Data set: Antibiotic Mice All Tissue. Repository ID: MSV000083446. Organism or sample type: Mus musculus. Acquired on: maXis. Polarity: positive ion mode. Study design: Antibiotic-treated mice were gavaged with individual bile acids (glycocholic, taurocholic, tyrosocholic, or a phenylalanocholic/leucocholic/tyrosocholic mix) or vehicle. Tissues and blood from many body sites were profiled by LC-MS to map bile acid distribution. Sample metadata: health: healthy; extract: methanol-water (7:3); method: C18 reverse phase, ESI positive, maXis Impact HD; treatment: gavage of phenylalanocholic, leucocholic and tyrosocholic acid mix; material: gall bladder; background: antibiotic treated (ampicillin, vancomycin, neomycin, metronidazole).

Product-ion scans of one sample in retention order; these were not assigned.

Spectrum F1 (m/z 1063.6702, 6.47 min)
mz_values = { 1063.6647, 647.4454, 568.3335, 558.3544, 546.3406, 545.3427, 544.3381, 544.2621, 543.3222, 542.3378, 542.3203, 523.3380, 522.3519, 521.3420, 520.3406, 520.2111, 502.3484, 502.3128, 184.0729, 104.1061 };
intensity_values = { 25, 3, 3, 3, 6, 37, 87, 4, 3, 7, 7, 2, 7, 27, 100, 2, 3, 3, 18, 20 };

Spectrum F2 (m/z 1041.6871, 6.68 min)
mz_values = { 1041.6923, 1014.6342, 1013.6282, 763.5106, 599.4329, 548.3584, 547.3661, 546.3546, 546.2803, 520.3383, 519.3193, 518.3195, 510.3530, 497.3439, 496.3406, 496.2627, 478.3224, 459.2498, 363.2817, 352.1945, 184.0717, 104.1072 };
intensity_values = { 43, 3, 3, 4, 8, 7, 27, 84, 5, 3, 7, 20, 3, 29, 100, 4, 3, 4, 3, 3, 14, 37 };

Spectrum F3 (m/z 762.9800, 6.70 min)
mz_values = { 762.9792, 760.5825, 759.5803, 577.5089, 518.3247, 515.3350, 510.3660, 496.2821, 461.2787, 459.2279, 185.1488, 185.0744, 184.0724, 105.1091, 104.1062, 104.0778 };
intensity_values = { 6, 17, 12, 5, 35, 5, 6, 6, 5, 6, 5, 9, 100, 10, 47, 5 };

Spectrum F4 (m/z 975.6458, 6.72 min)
mz_values = { 723.2850, 498.3436, 497.3390, 496.3385, 480.2912, 479.3290, 478.3304, 459.2455, 391.2155, 241.0682, 226.1259, 226.0165, 184.0738, 136.0679, 132.0829, 105.1063, 104.1063, 102.0610 };
intensity_values = { 5, 13, 23, 100, 5, 5, 7, 5, 4, 5, 4, 5, 7, 5, 5, 7, 8, 4 };

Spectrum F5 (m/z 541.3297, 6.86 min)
mz_values = { 504.3447, 504.2799, 486.2747, 485.2602, 475.2190, 339.2946, 335.9896, 285.0145, 184.0730, 146.9725, 105.1129, 104.1070 };
intensity_values = { 9, 5, 15, 100, 10, 9, 5, 5, 21, 6, 9, 80 };

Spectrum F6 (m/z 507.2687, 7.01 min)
mz_values = { 406.0990, 405.9390, 327.2905, 237.0352, 195.0097, 184.0728, 181.0282, 140.9807, 125.0007, 104.1065, 86.0953 };
intensity_values = { 3, 2, 4, 3, 4, 100, 3, 2, 11, 25, 3 };

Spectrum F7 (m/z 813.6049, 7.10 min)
mz_values = { 712.2046, 628.5250, 627.5313, 557.2978, 341.2986, 283.0569, 257.1942, 207.9999, 185.0793, 184.0715, 184.0457, 129.1040, 129.0653, 119.0760, 86.0939, 82.9445 };
intensity_values = { 4, 4, 8, 4, 11, 4, 4, 8, 8, 100, 15, 5, 4, 4, 5, 5 };

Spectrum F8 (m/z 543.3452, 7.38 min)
mz_values = { 543.3428, 524.3716, 507.3581, 506.3546, 506.2828, 488.2874, 487.2772, 478.2302, 477.2220, 341.3015, 241.1019, 240.0963, 184.0726, 146.9826, 105.1077, 104.1063, 86.0989 };
intensity_values = { 3, 2, 3, 5, 2, 11, 79, 2, 4, 6, 2, 2, 6, 3, 4, 100, 2 };

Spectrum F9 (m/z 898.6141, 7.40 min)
mz_values = { 774.1655, 598.2925, 549.3657, 548.3501, 547.3547, 547.2855, 546.3535, 546.2987, 524.3737, 495.2462, 488.2804, 487.2738, 375.2483, 372.7457, 341.2930, 184.0739, 120.0834, 105.1050, 104.1059 };
intensity_values = { 2, 3, 3, 5, 21, 2, 100, 8, 3, 3, 7, 11, 4, 2, 2, 6, 2, 3, 26 };

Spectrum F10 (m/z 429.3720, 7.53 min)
mz_values = { 327.1395, 219.2028, 205.1257, 179.1021, 175.0083, 166.9848, 166.0910, 165.0891, 163.0733, 137.0962, 133.0515, 127.9914, 105.0714, 80.9483 };
intensity_values = { 4, 3, 4, 5, 5, 6, 13, 100, 10, 13, 4, 4, 4, 4 };

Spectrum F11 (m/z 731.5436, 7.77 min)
mz_values = { 402.2793, 401.2719, 378.2694, 377.2688, 338.2726, 185.0764, 184.0730, 137.0985 };
intensity_values = { 3, 7, 27, 100, 3, 10, 65, 3 };

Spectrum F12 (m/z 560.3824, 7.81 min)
mz_values = { 414.2030, 413.1996, 412.2043, 411.2011, 409.2077, 337.2752, 335.1682, 334.1698, 313.0934, 299.0772, 271.0526, 264.2333, 263.2360, 257.0350, 245.2272, 189.1656, 175.1515, 165.1620, 163.1465, 149.1335, 123.1196, 109.0984 };
intensity_values = { 21, 27, 17, 51, 19, 36, 32, 11, 13, 24, 10, 16, 100, 17, 31, 13, 11, 9, 9, 10, 24, 18 };
